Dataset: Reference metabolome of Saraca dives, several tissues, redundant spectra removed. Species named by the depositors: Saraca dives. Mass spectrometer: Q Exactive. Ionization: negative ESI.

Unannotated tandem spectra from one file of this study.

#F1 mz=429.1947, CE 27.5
[99.9258, 5.5]
[100.9336, 6.5]
[115.9208, 100.0]
[116.9208, 5.4]
[116.9287, 5.8]
[172.9546, 4.0]
[429.1940, 3.4]

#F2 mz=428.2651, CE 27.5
[61.9883, 38.7]
[99.9259, 4.6]
[100.9337, 3.5]
[115.9208, 100.0]
[116.9286, 5.8]
[172.9545, 5.6]
[365.2692, 2.3]

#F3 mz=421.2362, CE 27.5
[59.0136, 68.4]
[61.9884, 48.9]
[71.0579, 85.6]
[96.9599, 73.2]
[149.9589, 43.1]
[233.1535, 63.3]
[236.0782, 42.0]
[393.2102, 48.6]
[403.2485, 100.0]

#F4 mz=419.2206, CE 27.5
[59.0064, 58.4]
[59.0138, 100.0]
[59.9742, 65.8]
[61.9884, 82.6]
[96.9601, 72.1]
[333.3983, 67.4]
[355.9934, 61.0]

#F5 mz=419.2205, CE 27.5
[59.0136, 37.3]
[61.9883, 85.5]
[69.9485, 32.0]
[71.0612, 60.3]
[71.0645, 57.7]
[134.0980, 46.9]
[160.0760, 40.4]
[178.1423, 40.2]
[194.9419, 36.3]
[304.1910, 100.0]

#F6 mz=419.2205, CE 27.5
[59.0136, 100.0]
[61.8978, 50.9]
[61.9884, 82.1]
[120.0103, 73.8]
[256.7333, 65.0]
[353.0915, 72.8]
[381.6672, 58.3]

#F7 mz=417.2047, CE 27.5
[59.0138, 100.0]
[61.9885, 28.5]
[116.9735, 25.2]
[173.8886, 24.8]
[234.1228, 26.3]
[266.0512, 25.4]
[306.2677, 27.5]

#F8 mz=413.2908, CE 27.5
[55.4001, 2.3]
[59.0138, 100.0]
[69.5099, 2.2]
[69.8355, 6.6]
[69.8395, 4.7]
[98.1993, 2.9]
[112.3849, 2.4]
[188.6748, 2.8]

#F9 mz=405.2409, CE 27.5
[59.0137, 37.8]
[61.9882, 100.0]
[64.0609, 28.4]
[96.9602, 47.0]

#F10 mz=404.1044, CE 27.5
[61.9883, 100.0]

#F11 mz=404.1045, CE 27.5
[61.9883, 100.0]

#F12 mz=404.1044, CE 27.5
[61.9883, 100.0]

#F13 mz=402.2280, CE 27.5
[56.0555, 97.2]
[98.1126, 92.6]
[223.9783, 98.1]
[255.0706, 100.0]

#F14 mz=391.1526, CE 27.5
[59.0138, 11.6]
[78.9591, 9.2]
[110.9854, 7.7]
[167.1068, 5.4]
[185.0222, 7.6]
[195.1388, 10.6]
[205.1234, 13.1]
[223.1338, 100.0]
[224.1364, 8.8]
[391.1498, 7.2]

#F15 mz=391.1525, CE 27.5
[59.0139, 7.4]
[78.9590, 7.1]
[110.9853, 6.6]
[179.1435, 4.8]
[185.0219, 6.6]
[195.1389, 13.5]
[205.1230, 10.6]
[223.1338, 100.0]
[224.1369, 8.7]
[391.1514, 7.3]

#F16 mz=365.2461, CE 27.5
[59.0137, 100.0]
[70.9779, 87.3]
[70.9812, 69.7]
[87.9013, 62.4]
[127.8347, 52.3]
[151.0214, 68.4]
[164.8160, 50.1]
[205.9766, 55.6]

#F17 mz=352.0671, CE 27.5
[61.9883, 100.0]
[70.0488, 3.4]
[70.0527, 4.4]
[232.6919, 2.1]

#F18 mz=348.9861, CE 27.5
[61.9883, 100.0]
[162.9847, 2.0]
[206.9743, 71.1]
[207.9754, 5.8]

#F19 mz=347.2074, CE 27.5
[59.0138, 100.0]
[61.9882, 3.7]
[131.0379, 9.8]
[144.0454, 20.2]
[146.0612, 14.0]
[157.0534, 12.2]
[183.0688, 3.9]
[190.0512, 13.6]
[226.1237, 26.5]
[249.0869, 3.9]

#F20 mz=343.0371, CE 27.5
[59.0138, 89.0]
[157.0357, 8.0]
[201.0255, 100.0]
[202.0270, 10.1]

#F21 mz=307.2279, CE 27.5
[59.0137, 0.7]
[71.0136, 0.6]
[96.9601, 1.2]
[161.0454, 0.6]
[307.2277, 100.0]

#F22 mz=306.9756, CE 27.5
[61.9883, 100.0]
[164.9639, 66.1]
[165.9645, 3.8]
[206.9744, 27.2]
[306.9752, 18.1]

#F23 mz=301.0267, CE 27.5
[59.0138, 74.4]
[115.0254, 10.6]
[117.0042, 10.1]
[159.0149, 100.0]
[171.0513, 8.2]
[201.0252, 20.2]
[215.0409, 17.6]
[241.0206, 15.2]
[283.0311, 44.8]
[301.0261, 40.5]

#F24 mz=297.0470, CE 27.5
[59.0139, 6.4]
[74.9907, 5.0]
[89.0429, 6.8]
[149.0096, 44.7]
[150.0097, 2.5]
[183.0120, 22.8]
[223.0279, 5.9]
[264.9841, 19.7]
[281.0145, 5.4]
[297.0469, 100.0]

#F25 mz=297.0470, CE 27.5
[59.0139, 6.4]
[74.9907, 5.0]
[89.0429, 6.8]
[149.0096, 44.7]
[150.0097, 2.5]
[183.0120, 22.8]
[223.0279, 5.9]
[264.9841, 19.7]
[281.0145, 5.4]
[297.0469, 100.0]

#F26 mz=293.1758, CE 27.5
[71.0138, 7.4]
[177.0919, 5.8]
[192.1155, 8.1]
[205.1232, 7.7]
[220.1467, 49.6]
[221.1544, 100.0]
[222.1578, 6.2]
[236.1052, 70.1]
[237.1090, 4.7]
[293.1761, 7.5]

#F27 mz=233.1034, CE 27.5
[74.9907, 9.1]
[93.0014, 2.3]
[134.9940, 8.3]
[136.9733, 2.5]
[149.0096, 75.1]
[150.0091, 3.2]
[161.0639, 4.2]
[217.0720, 100.0]
[218.0735, 6.1]
[233.1033, 93.2]

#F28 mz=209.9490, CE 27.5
[61.9883, 100.0]
[209.9489, 27.3]

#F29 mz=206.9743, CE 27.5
[61.9883, 100.0]
[206.9743, 7.2]

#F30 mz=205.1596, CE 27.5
[189.1283, 2.2]
[205.1596, 100.0]
